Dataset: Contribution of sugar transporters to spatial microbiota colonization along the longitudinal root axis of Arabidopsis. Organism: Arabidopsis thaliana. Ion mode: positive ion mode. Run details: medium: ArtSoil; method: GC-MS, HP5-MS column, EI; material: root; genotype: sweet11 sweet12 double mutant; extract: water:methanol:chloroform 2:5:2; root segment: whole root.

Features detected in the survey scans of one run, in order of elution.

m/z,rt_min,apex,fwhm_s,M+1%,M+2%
66.0,11.03,4.8e3,2,-,-
72.1,11.03,3.4e3,2,-,-
146.0,11.03,3.1e3,2,-,-
102.0,11.03,2.8e3,2,-,-
145.0,11.03,2.4e3,2,-,-
89.0,11.03,2.3e3,2,-,-
100.1,11.03,1.7e4,2,-,-
128.0,11.03,1.2e4,1,-,-
103.0,11.03,1.1e4,2,12,15
161.1,11.03,1.0e4,2,16,10
101.0,11.03,9.5e3,2,-,-
88.0,11.03,3.6e3,2,-,-
201.1,11.03,3.5e3,2,-,-
129.0,11.03,3.5e3,2,-,-
111.0,11.03,3.3e3,2,-,-
87.0,11.03,2.5e3,2,-,-
83.0,11.03,2.1e3,4,-,-
143.0,11.03,2.2e3,2,-,-
141.0,11.04,2.7e3,2,-,-
227.1,11.05,2.3e3,4,-,-
221.0,11.06,4.0e3,2,-,-
341.0,11.07,2.3e3,2,32,28
89.0,11.11,2.2e3,3,-,-
127.1,11.11,1.8e4,2,-,-
121.1,11.11,6.6e3,2,15,21
71.1,11.11,5.4e3,2,-,-
87.0,11.11,4.4e3,2,-,-
185.0,11.11,4.3e3,2,-,-
137.0,11.11,4.0e3,2,-,-
172.0,11.11,3.5e3,2,-,-
227.1,11.11,2.4e3,2,-,-
129.0,11.11,1.7e4,2,-,-
229.1,11.11,1.5e4,2,21,-
109.1,11.11,1.3e4,2,-,-
96.1,11.11,9.7e3,2,-,-
132.0,11.11,8.8e3,2,-,-
201.1,11.11,8.6e3,2,19,10
113.1,11.11,8.3e3,2,16,-
173.1,11.11,8.1e3,2,-,-
72.1,11.11,7.8e3,2,-,-
214.1,11.11,7.0e3,2,-,-
70.1,11.11,5.9e3,2,-,-
95.0,11.11,5.6e3,2,-,-
116.0,11.11,5.0e3,2,-,-
128.1,11.11,4.1e3,2,-,-
61.0,11.11,3.6e3,2,-,-
81.0,11.11,3.1e3,2,-,-
82.1,11.11,3.0e3,2,-,-
171.0,11.11,2.9e3,2,-,-
67.0,11.11,2.9e3,2,-,-
110.0,11.11,2.7e3,2,-,-
93.0,11.11,2.4e3,2,-,-
228.1,11.11,2.2e3,2,-,-
101.0,11.12,3.1e3,2,-,-
91.0,11.12,2.2e3,2,-,-
191.0,11.13,9.5e3,2,17,-
86.0,11.14,2.9e3,2,-,-
146.0,11.15,4.5e3,2,-,-
289.1,11.15,3.2e3,2,-,-
142.1,11.15,9.8e3,2,-,-
115.0,11.15,4.2e3,2,-,-
102.0,11.15,3.5e3,2,-,-
100.0,11.15,2.9e3,3,-,-
267.0,11.16,5.1e3,2,-,-
369.1,11.16,2.9e3,2,-,-
268.0,11.16,2.1e3,2,-,-
349.0,11.16,2.6e3,2,22,13
217.1,11.17,4.3e3,2,-,-
205.0,11.17,2.7e3,2,-,-
221.0,11.18,3.9e3,2,-,-
114.0,11.20,3.5e3,2,-,-
306.2,11.20,5.0e3,2,-,-
61.0,11.23,7.3e3,2,-,-
293.1,11.23,7.5e3,2,31,16
250.1,11.23,4.4e3,2,23,16
348.1,11.23,3.8e3,1,-,-
208.0,11.23,2.9e3,3,-,-
129.0,11.23,5.4e3,5,-,-
160.0,11.24,4.4e3,2,-,-
98.0,11.24,2.9e3,3,-,-
216.1,11.25,1.9e4,2,-,-
149.0,11.25,1.8e4,3,13,7
292.1,11.25,1.3e4,2,-,-
334.1,11.25,1.3e4,2,28,14
131.0,11.25,1.3e4,4,-,-
130.0,11.25,1.1e4,3,-,-
163.1,11.25,1.0e4,2,20,12
142.0,11.25,9.9e3,2,-,-
70.0,11.25,8.1e3,2,-,-
172.1,11.25,7.8e3,2,-,-
132.0,11.25,7.8e3,2,-,-
349.2,11.25,7.4e3,2,30,16
244.1,11.25,7.0e3,2,-,-
115.0,11.25,6.9e3,2,-,-
245.0,11.25,6.8e3,2,-,-
103.0,11.25,6.4e3,4,-,-
221.1,11.25,5.5e3,2,-,-
205.1,11.25,5.2e3,2,-,-
143.0,11.25,4.4e3,3,-,-
99.1,11.25,4.2e3,3,-,-
